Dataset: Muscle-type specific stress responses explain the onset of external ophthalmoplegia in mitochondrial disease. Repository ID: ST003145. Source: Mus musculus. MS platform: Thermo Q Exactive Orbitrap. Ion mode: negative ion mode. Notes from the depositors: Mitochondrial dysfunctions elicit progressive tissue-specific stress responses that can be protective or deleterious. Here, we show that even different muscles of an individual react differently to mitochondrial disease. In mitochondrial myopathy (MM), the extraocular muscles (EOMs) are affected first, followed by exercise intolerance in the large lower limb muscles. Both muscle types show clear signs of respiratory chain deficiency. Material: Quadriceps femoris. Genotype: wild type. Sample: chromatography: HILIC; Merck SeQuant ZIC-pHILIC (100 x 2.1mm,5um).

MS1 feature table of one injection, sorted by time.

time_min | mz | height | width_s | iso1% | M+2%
0.13 | 100.986 | 6.7e6 | 5 | - | -
0.25 | 60.996 | 3.2e6 | 7 | - | -
0.27 | 146.966 | 3.2e5 | 10 | - | -
0.29 | 59.997 | 3.3e5 | 7 | - | -
0.29 | 121.041 | 3.1e5 | 14 | - | -
0.29 | 96.970 | 2.6e5 | 8 | - | -
0.29 | 59.025 | 2.0e5 | 14 | - | -
0.31 | 86.000 | 2.3e5 | 12 | - | -
0.37 | 75.009 | 2.5e5 | 23 | - | -
0.47 | 103.015 | 2.7e5 | 7 | - | -
0.49 | 59.014 | 2.6e6 | 52 | - | -
0.57 | 121.030 | 3.8e5 | 17 | - | -
0.57 | 237.125 | 3.4e5 | 30 | - | -
0.59 | 60.981 | 2.3e6 | 5 | - | -
0.63 | 61.006 | 8.2e6 | 7 | - | -
0.69 | 163.061 | 2.8e5 | 14 | - | -
0.69 | 116.929 | 2.0e5 | 7 | - | -
0.77 | 116.072 | 4.1e5 | 39 | - | -
0.77 | 135.971 | 2.4e5 | 8 | - | -
0.79 | 60.980 | 4.6e6 | 6 | - | -
0.83 | 60.990 | 3.1e6 | 20 | - | -
0.93 | 75.009 | 2.2e5 | 8 | - | -
0.95 | 213.078 | 1.8e5 | 10 | - | -
0.99 | 96.970 | 2.6e5 | 10 | - | -
1.01 | 61.006 | 7.0e6 | 5 | - | -
1.03 | 60.988 | 2.5e6 | 6 | - | -
1.11 | 60.991 | 5.5e6 | 11 | - | -
1.11 | 60.011 | 4.9e5 | 10 | - | -
1.11 | 312.914 | 4.2e5 | 54 | - | -
1.13 | 61.005 | 7.3e6 | 4 | - | -
1.15 | 60.022 | 4.5e5 | 35 | - | -
1.15 | 135.971 | 4.3e5 | 11 | - | -
1.17 | 60.988 | 1.8e6 | 11 | - | -
1.23 | 87.009 | 3.6e5 | 80 | - | -
1.23 | 227.202 | 2.8e5 | 10 | - | -
1.29 | 60.009 | 9.9e5 | 6 | - | -
1.29 | 237.124 | 4.0e5 | 8 | - | -
1.33 | 60.981 | 2.1e6 | 6 | - | -
1.33 | 91.040 | 4.8e5 | 51 | - | -
1.35 | 122.968 | 3.6e6 | 44 | - | -
1.41 | 61.005 | 7.9e6 | 5 | - | -
1.41 | 356.904 | 4.2e5 | 21 | - | -
1.43 | 61.006 | 7.2e6 | 6 | - | -
1.45 | 143.108 | 4.0e5 | 32 | - | -
1.47 | 60.998 | 1.5e6 | 5 | - | -
1.47 | 400.868 | 6.6e5 | 56 | - | -
1.49 | 347.886 | 3.0e5 | 14 | - | -
1.49 | 85.030 | 2.7e5 | 18 | - | -
1.51 | 60.021 | 4.7e5 | 33 | - | -
1.57 | 60.990 | 2.2e6 | 8 | - | -
1.62 | 56.996 | 3.9e6 | 39 | - | -
1.64 | 59.014 | 2.8e6 | 19 | - | -
1.66 | 334.896 | 8.1e5 | 56 | - | -
1.70 | 61.005 | 3.5e6 | 6 | - | -
1.70 | 116.072 | 2.6e5 | 11 | - | -
1.72 | 188.935 | 2.4e5 | 8 | - | -
1.78 | 297.280 | 6.4e5 | 12 | - | -
1.82 | 143.108 | 5.1e5 | 9 | - | -
1.82 | 311.296 | 5.1e5 | 15 | - | -
1.82 | 341.270 | 4.3e5 | 7 | - | -
1.84 | 297.153 | 8.1e5 | 12 | - | -
1.86 | 265.148 | 7.6e6 | 11 | 15 | -
1.86 | 325.185 | 2.7e6 | 9 | - | -
1.86 | 339.200 | 1.3e6 | 12 | - | -
1.86 | 353.201 | 1.2e6 | 12 | - | -
1.86 | 402.269 | 1.1e6 | 7 | - | -
1.86 | 325.275 | 5.7e5 | 19 | - | -
1.86 | 233.430 | 5.6e5 | 13 | - | -
1.86 | 337.206 | 4.9e5 | 14 | - | -
1.88 | 311.169 | 2.5e6 | 12 | - | -
1.88 | 511.473 | 1.8e6 | 12 | 41 | -
1.88 | 63.810 | 9.9e5 | 13 | - | -
1.88 | 282.252 | 8.5e5 | 14 | - | -
1.88 | 253.218 | 5.7e5 | 9 | - | -
1.88 | 291.199 | 4.1e5 | 13 | - | -
1.90 | 269.212 | 7.2e6 | 12 | 16 | -
1.90 | 60.981 | 5.1e6 | 5 | - | -
1.90 | 357.301 | 2.2e6 | 15 | 26 | -
1.90 | 311.223 | 2.1e6 | 13 | 17 | -
1.90 | 59.025 | 2.8e5 | 21 | - | -
1.92 | 255.244 | 3.6e6 | 11 | - | -
1.92 | 255.338 | 1.6e6 | 12 | - | -
1.92 | 285.244 | 1.2e6 | 17 | - | -
1.92 | 283.228 | 1.2e6 | 12 | - | -
1.92 | 435.251 | 1.1e6 | 14 | - | -
1.92 | 293.212 | 7.0e5 | 16 | - | -
1.92 | 319.228 | 6.1e5 | 16 | - | -
1.92 | 329.234 | 6.1e5 | 15 | - | -
1.92 | 255.207 | 5.3e5 | 12 | - | -
1.92 | 327.254 | 4.6e5 | 9 | - | -
1.94 | 336.328 | 3.6e6 | 17 | 31 | -
1.94 | 281.249 | 3.3e6 | 16 | - | -
1.94 | 243.197 | 1.5e6 | 13 | - | -
1.94 | 275.202 | 1.0e6 | 13 | - | -
1.94 | 329.270 | 8.1e5 | 19 | - | -
1.94 | 613.543 | 7.3e5 | 10 | - | -
1.94 | 339.216 | 6.7e5 | 10 | - | -
1.94 | 398.328 | 4.7e5 | 15 | - | -
1.96 | 309.172 | 3.6e6 | 15 | 24 | -
1.96 | 295.228 | 1.9e6 | 10 | - | -
1.96 | 285.207 | 1.3e6 | 8 | - | -
1.96 | 277.181 | 1.1e6 | 14 | - | -
1.96 | 220.147 | 9.4e5 | 10 | - | -
1.96 | 255.197 | 8.4e5 | 9 | - | -
1.96 | 213.186 | 7.8e5 | 14 | - | -
1.96 | 239.129 | 7.6e5 | 8 | - | -
1.96 | 283.192 | 7.6e5 | 9 | - | -
1.96 | 199.053 | 7.3e5 | 8 | - | -
1.96 | 279.233 | 7.3e5 | 13 | - | -
1.98 | 199.171 | 2.6e6 | 9 | - | -
1.98 | 241.181 | 2.1e6 | 10 | - | -
1.98 | 236.105 | 1.9e6 | 10 | - | -
1.98 | 221.155 | 1.8e6 | 8 | - | -
1.98 | 418.318 | 8.2e5 | 22 | - | -
1.98 | 385.166 | 7.3e5 | 8 | - | -
1.98 | 205.160 | 6.5e5 | 17 | - | -
1.98 | 163.124 | 6.3e5 | 13 | - | -
1.98 | 215.165 | 6.1e5 | 15 | - | -
1.98 | 287.223 | 4.1e5 | 12 | - | -
2.00 | 60.990 | 3.7e6 | 8 | - | -
2.00 | 313.238 | 2.1e6 | 15 | - | -
2.00 | 315.254 | 1.5e6 | 10 | - | -
2.00 | 193.091 | 1.5e6 | 6 | - | -
2.00 | 619.291 | 1.4e6 | 10 | - | -
2.00 | 401.291 | 9.1e5 | 17 | - | -
2.00 | 377.158 | 8.1e5 | 12 | - | -
2.00 | 239.060 | 7.9e5 | 15 | - | -
2.04 | 213.150 | 1.1e6 | 10 | - | -
2.04 | 257.139 | 6.0e5 | 14 | - | -
2.04 | 215.129 | 3.7e5 | 15 | - | -
2.05 | 156.116 | 2.2e6 | 10 | - | -
2.05 | 171.139 | 1.3e6 | 10 | - | -
2.05 | 187.134 | 7.0e5 | 13 | - | -
2.05 | 265.181 | 4.1e5 | 10 | - | -
2.07 | 157.123 | 4.6e6 | 9 | - | -
2.07 | 217.053 | 3.5e6 | 8 | - | -
2.07 | 216.056 | 9.4e5 | 7 | - | -
2.07 | 299.223 | 6.6e5 | 7 | - | -
2.07 | 163.061 | 3.2e5 | 14 | - | -
2.09 | 60.981 | 7.4e6 | 10 | - | -
2.09 | 149.108 | 1.9e6 | 7 | - | -
2.09 | 249.113 | 1.5e6 | 9 | - | -
2.09 | 166.994 | 5.9e5 | 10 | - | -
2.11 | 60.996 | 2.4e6 | 8 | - | -
2.11 | 60.989 | 1.4e6 | 21 | - | -
2.11 | 199.134 | 1.1e6 | 10 | - | -
2.11 | 524.278 | 6.8e5 | 10 | - | -
2.11 | 155.108 | 5.9e5 | 9 | - | -
2.11 | 227.129 | 3.8e5 | 12 | - | -
2.13 | 143.108 | 2.8e6 | 12 | - | -
2.13 | 201.113 | 2.4e6 | 8 | - | -
2.13 | 253.145 | 1.9e6 | 12 | - | -
2.13 | 173.118 | 9.4e5 | 9 | - | -
2.13 | 265.108 | 4.7e5 | 15 | - | -
2.13 | 226.181 | 4.6e5 | 9 | - | -
2.13 | 91.040 | 4.2e5 | 27 | - | -
2.13 | 135.971 | 3.9e5 | 24 | - | -
2.13 | 61.019 | 3.9e5 | 12 | - | -
2.17 | 60.988 | 1.5e6 | 10 | - | -
2.17 | 141.092 | 1.3e6 | 6 | - | -
2.19 | 242.176 | 3.2e6 | 9 | 13 | -
2.19 | 223.134 | 1.3e6 | 12 | - | -
2.19 | 165.041 | 7.5e5 | 9 | - | -
2.19 | 317.161 | 3.5e5 | 10 | - | -
2.21 | 142.100 | 1.3e6 | 10 | - | -
2.21 | 185.118 | 1.1e6 | 10 | - | -
2.21 | 177.092 | 4.7e5 | 15 | - | -
2.23 | 187.098 | 7.0e5 | 10 | - | -
2.23 | 87.009 | 3.6e5 | 22 | - | -
2.25 | 159.103 | 9.8e5 | 15 | - | -
2.29 | 129.092 | 2.6e6 | 6 | - | -
2.29 | 297.092 | 4.9e5 | 13 | - | -
2.29 | 172.106 | 3.9e5 | 19 | - | -
2.29 | 506.832 | 2.1e5 | 9 | - | -
2.31 | 197.097 | 5.4e5 | 17 | - | -
2.31 | 213.113 | 4.7e5 | 7 | - | -
2.31 | 391.286 | 3.9e5 | 10 | - | -
2.33 | 145.087 | 8.1e5 | 6 | - | -
2.33 | 137.061 | 5.7e5 | 10 | - | -
2.33 | 165.092 | 4.4e5 | 7 | - | -
2.35 | 171.103 | 3.3e6 | 15 | - | -
2.35 | 127.077 | 8.2e5 | 10 | - | -
2.35 | 175.098 | 7.1e5 | 8 | - | -
2.35 | 195.103 | 6.9e5 | 9 | - | -
2.35 | 405.265 | 6.5e5 | 16 | - | -
2.35 | 187.134 | 5.2e5 | 8 | - | -
2.35 | 167.108 | 4.0e5 | 13 | - | -
2.36 | 271.191 | 6.4e5 | 6 | - | -
2.36 | 61.031 | 4.9e5 | 111 | - | -
2.38 | 135.092 | 2.2e6 | 7 | - | -
2.38 | 211.055 | 1.7e6 | 8 | - | -
2.40 | 129.056 | 5.7e6 | 3 | - | -
2.40 | 300.182 | 5.2e5 | 7 | - | -
2.40 | 149.061 | 5.0e5 | 7 | - | -
2.42 | 165.056 | 2.2e6 | 6 | - | -
2.42 | 174.059 | 8.1e5 | 6 | - | -
2.42 | 232.192 | 6.8e5 | 6 | - | -
2.42 | 145.123 | 2.4e5 | 8 | - | -
2.44 | 56.996 | 4.5e6 | 15 | - | -
2.44 | 59.014 | 2.7e6 | 16 | - | -
2.44 | 157.087 | 1.9e6 | 5 | - | -
2.44 | 407.281 | 1.4e6 | 7 | 35 | -
2.44 | 202.109 | 1.2e6 | 5 | - | -
2.44 | 237.125 | 6.8e5 | 6 | - | -
2.44 | 173.118 | 5.7e5 | 5 | - | -
2.44 | 199.098 | 5.4e5 | 3 | - | -
2.44 | 112.986 | 5.2e5 | 5 | - | -
2.44 | 163.061 | 4.1e5 | 7 | - | -
2.44 | 150.097 | 4.0e5 | 13 | - | -
2.44 | 173.082 | 3.7e5 | 10 | - | -
2.46 | 190.055 | 4.2e6 | 5 | - | -
2.46 | 121.077 | 3.3e6 | 5 | - | -
2.46 | 135.045 | 3.3e6 | 5 | - | -
2.46 | 131.071 | 2.1e6 | 5 | - | -
2.46 | 128.084 | 2.1e6 | 5 | - | -
2.46 | 243.160 | 2.0e6 | 5 | - | -
2.46 | 101.061 | 1.8e6 | 6 | - | -
2.46 | 143.071 | 1.5e6 | 5 | - | -
2.46 | 185.082 | 7.1e5 | 5 | - | -
2.46 | 187.098 | 6.6e5 | 5 | - | -
2.46 | 288.091 | 2.7e5 | 5 | - | -
2.48 | 115.040 | 7.4e5 | 15 | - | -
2.50 | 56.996 | 5.4e6 | 5 | - | -
2.50 | 140.978 | 1.1e6 | 27 | - | -
2.52 | 506.832 | 2.6e5 | 9 | - | -
2.54 | 121.030 | 7.0e6 | 3 | - | -
2.54 | 145.984 | 1.0e6 | 69 | - | -
2.54 | 151.040 | 5.7e5 | 19 | - | -
2.58 | 228.932 | 5.9e6 | 81 | - | -
2.58 | 144.976 | 2.9e6 | 92 | - | -
2.58 | 312.914 | 8.3e5 | 73 | - | -
2.58 | 103.041 | 5.6e5 | 20 | - | -
2.58 | 146.025 | 2.5e5 | 16 | - | -
2.60 | 166.958 | 6.2e6 | 77 | - | -
2.60 | 56.996 | 6.1e6 | 12 | - | -
2.60 | 138.020 | 7.8e5 | 11 | - | -
2.60 | 130.087 | 4.9e5 | 84 | - | -
2.62 | 88.041 | 6.6e5 | 25 | - | -
2.62 | 440.861 | 3.3e5 | 30 | - | -
2.64 | 172.991 | 1.5e6 | 11 | - | -
2.64 | 117.056 | 7.3e5 | 14 | - | -
2.64 | 62.013 | 4.7e5 | 64 | - | -
2.68 | 93.035 | 1.2e6 | 16 | - | -
2.68 | 80.965 | 4.9e5 | 50 | - | -
2.68 | 57.034 | 3.5e5 | 13 | - | -
2.68 | 96.989 | 2.4e5 | 16 | - | -
2.70 | 103.077 | 4.3e6 | 22 | 11 | -
2.70 | 334.896 | 1.6e6 | 61 | - | -
2.72 | 272.922 | 1.7e6 | 72 | - | -
2.72 | 135.971 | 2.9e5 | 15 | - | -
2.73 | 140.978 | 1.2e6 | 41 | - | -
2.73 | 179.012 | 1.0e6 | 14 | - | -
2.75 | 122.968 | 5.9e6 | 71 | - | -
2.75 | 162.960 | 5.8e6 | 50 | - | -
2.75 | 184.968 | 4.0e6 | 76 | - | -
2.75 | 59.014 | 2.6e6 | 20 | - | -
2.75 | 206.950 | 2.4e6 | 96 | - | -
2.75 | 91.022 | 1.1e6 | 18 | - | -
2.77 | 149.001 | 5.6e6 | 18 | 5 | -
2.77 | 440.887 | 4.2e5 | 27 | - | -
2.79 | 356.904 | 6.8e5 | 29 | - | -
2.79 | 103.015 | 2.4e5 | 19 | - | -
2.81 | 250.940 | 5.1e5 | 41 | - | -
2.81 | 87.009 | 3.8e5 | 42 | - | -
2.83 | 61.006 | 7.7e6 | 5 | - | -
2.83 | 60.981 | 7.5e6 | 7 | - | -
2.83 | 188.944 | 2.9e5 | 7 | - | -
2.85 | 294.904 | 2.5e6 | 88 | - | -
2.85 | 400.868 | 1.4e6 | 70 | - | -
2.85 | 124.002 | 9.7e5 | 65 | - | -
2.85 | 440.861 | 3.2e5 | 43 | - | -
2.87 | 484.850 | 3.0e5 | 34 | - | -
2.89 | 218.104 | 8.3e5 | 9 | - | -
2.89 | 506.833 | 4.7e5 | 16 | - | -
2.89 | 189.943 | 3.7e5 | 27 | - | -
2.91 | 115.040 | 4.4e5 | 12 | - | -
2.95 | 60.981 | 8.3e6 | 6 | - | -
2.95 | 116.072 | 3.8e5 | 76 | - | -
2.97 | 61.006 | 5.6e6 | 5 | - | -
2.97 | 60.990 | 3.2e6 | 5 | - | -
3.01 | 89.061 | 5.3e5 | 30 | - | -
3.05 | 367.882 | 4.2e5 | 13 | - | -
3.07 | 73.030 | 2.7e5 | 22 | - | -
3.13 | 75.002 | 2.0e5 | 8 | - | -
3.14 | 440.887 | 3.7e5 | 16 | - | -
3.14 | 101.025 | 2.3e5 | 16 | - | -
3.16 | 62.997 | 8.0e6 | 11 | - | -
3.16 | 71.012 | 8.1e5 | 26 | - | -
3.16 | 188.935 | 3.5e5 | 13 | - | -
3.16 | 59.025 | 2.9e5 | 41 | - | -
3.16 | 103.015 | 2.0e5 | 13 | - | -
3.18 | 77.013 | 1.9e6 | 33 | - | -
3.20 | 60.981 | 4.3e6 | 6 | - | -
3.20 | 75.007 | 1.7e6 | 13 | - | -
3.24 | 56.996 | 3.8e6 | 18 | - | -
3.26 | 61.006 | 5.7e6 | 6 | - | -
3.26 | 60.990 | 2.3e6 | 7 | - | -
3.28 | 76.012 | 5.4e6 | 33 | - | -
3.28 | 60.988 | 1.7e6 | 5 | - | -
3.30 | 121.030 | 4.6e6 | 11 | - | -
3.34 | 115.002 | 5.6e5 | 19 | - | -
3.34 | 462.868 | 2.6e5 | 8 | - | -
3.34 | 176.976 | 2.5e5 | 16 | - | -
3.36 | 75.007 | 2.1e6 | 19 | - | -
3.36 | 506.832 | 3.9e5 | 22 | - | -
3.40 | 74.991 | 1.5e6 | 8 | - | -
3.40 | 347.886 | 6.9e5 | 15 | - | -
3.40 | 367.883 | 4.0e5 | 20 | - | -
3.40 | 165.041 | 3.1e5 | 34 | - | -
3.44 | 121.041 | 4.5e6 | 22 | - | -
3.44 | 75.026 | 1.4e6 | 9 | - | -
3.44 | 75.014 | 3.1e5 | 15 | - | -
3.46 | 121.030 | 4.8e6 | 7 | - | -
3.57 | 121.041 | 6.4e6 | 7 | - | -
3.57 | 56.996 | 3.1e6 | 10 | - | -
3.59 | 59.014 | 3.0e6 | 25 | - | -
3.59 | 154.087 | 3.9e5 | 8 | - | -
3.59 | 239.060 | 2.6e5 | 19 | - | -
3.61 | 60.981 | 7.6e6 | 7 | - | -
3.63 | 135.971 | 7.9e5 | 10 | - | -
3.63 | 114.937 | 6.9e5 | 6 | - | -
3.65 | 135.045 | 3.5e6 | 3 | - | -
3.65 | 407.281 | 1.8e6 | 3 | - | -
3.65 | 237.125 | 1.6e6 | 6 | - | -
3.65 | 264.137 | 1.2e6 | 5 | - | -
3.65 | 143.071 | 1.2e6 | 5 | - | -
3.65 | 115.040 | 1.1e6 | 6 | - | -
3.65 | 171.066 | 5.1e5 | 5 | - | -
3.67 | 117.056 | 6.1e6 | 5 | - | -
3.67 | 190.054 | 6.0e6 | 5 | - | -
3.67 | 129.056 | 4.1e6 | 5 | - | -
3.67 | 87.045 | 3.8e6 | 6 | - | -
3.67 | 126.936 | 3.2e6 | 5 | - | -
3.67 | 77.040 | 2.7e6 | 5 | - | -
3.67 | 243.160 | 2.2e6 | 5 | - | -
3.67 | 101.061 | 2.1e6 | 6 | - | -
3.67 | 128.933 | 2.1e6 | 5 | - | -
3.67 | 133.087 | 1.5e6 | 5 | - | -
3.67 | 134.047 | 1.3e6 | 5 | - | -
3.67 | 93.035 | 1.2e6 | 5 | - | -
3.67 | 145.051 | 1.1e6 | 7 | - | -
3.67 | 85.030 | 8.8e5 | 13 | - | -
3.67 | 176.039 | 8.4e5 | 5 | - | -
3.67 | 129.019 | 7.4e5 | 5 | - | -
3.67 | 157.087 | 4.8e5 | 10 | - | -
3.69 | 175.072 | 6.0e5 | 5 | - | -
3.69 | 91.668 | 2.2e5 | 10 | - | -
3.71 | 67.030 | 3.7e6 | 6 | - | -
3.73 | 229.145 | 5.3e5 | 6 | - | -
3.75 | 137.036 | 8.8e5 | 7 | - | -
3.75 | 114.069 | 7.5e5 | 7 | - | -
3.79 | 347.886 | 4.0e5 | 54 | - | -
3.81 | 506.832 | 3.3e5 | 23 | - | -
3.81 | 188.935 | 3.2e5 | 12 | - | -
3.81 | 103.015 | 2.1e5 | 8 | - | -
3.83 | 61.005 | 8.1e6 | 9 | - | -
3.83 | 163.061 | 3.4e5 | 18 | - | -
3.85 | 59.997 | 5.3e5 | 57 | - | -
3.87 | 189.943 | 2.4e5 | 12 | - | -
3.89 | 60.981 | 7.0e6 | 7 | - | -
3.91 | 56.996 | 4.5e6 | 16 | - | -
3.91 | 60.010 | 1.4e6 | 16 | - | -
3.91 | 162.023 | 4.5e5 | 12 | - | -
3.91 | 129.019 | 4.0e5 | 9 | - | -
3.91 | 440.861 | 2.9e5 | 34 | - | -
3.92 | 100.002 | 4.5e5 | 45 | - | -
3.92 | 197.059 | 2.8e5 | 7 | - | -
3.94 | 115.040 | 1.1e6 | 11 | - | -
3.96 | 103.041 | 1.5e6 | 12 | - | -
3.98 | 59.014 | 2.3e6 | 7 | - | -
3.98 | 60.998 | 1.4e6 | 5 | - | -
3.98 | 191.020 | 2.1e5 | 9 | - | -
4.02 | 60.022 | 4.6e5 | 19 | - | -
4.04 | 122.968 | 4.8e6 | 34 | - | -
4.08 | 60.981 | 4.1e6 | 7 | - | -
4.10 | 145.051 | 2.4e6 | 14 | - | -
4.10 | 89.023 | 3.4e5 | 22 | - | -
4.14 | 87.009 | 5.2e6 | 6 | - | -
4.14 | 56.996 | 4.0e6 | 8 | - | -
4.16 | 60.996 | 3.8e6 | 5 | - | -
4.16 | 60.998 | 1.6e6 | 5 | - | -
4.16 | 399.100 | 3.4e5 | 14 | - | -
4.24 | 145.051 | 5.8e6 | 8 | - | -
4.28 | 121.030 | 3.8e6 | 5 | - | -
4.28 | 212.002 | 8.9e5 | 12 | - | -
4.28 | 178.041 | 3.7e5 | 14 | - | -
4.28 | 367.882 | 2.6e5 | 14 | - | -
4.30 | 218.103 | 4.7e6 | 15 | 12 | -
4.32 | 88.012 | 8.4e5 | 14 | - | -
4.32 | 240.085 | 4.7e5 | 16 | - | -
4.32 | 127.040 | 3.1e5 | 12 | - | -
4.32 | 250.940 | 2.9e5 | 29 | - | -
4.34 | 56.996 | 4.0e6 | 18 | - | -
4.36 | 111.020 | 4.4e5 | 11 | - | -
4.36 | 86.025 | 2.3e5 | 13 | - | -
4.37 | 440.887 | 2.6e5 | 7 | - | -
4.39 | 132.013 | 4.1e5 | 6 | - | -
4.41 | 61.006 | 8.2e6 | 5 | - | -
4.41 | 73.030 | 3.0e6 | 15 | - | -
4.41 | 59.014 | 2.9e6 | 23 | - | -
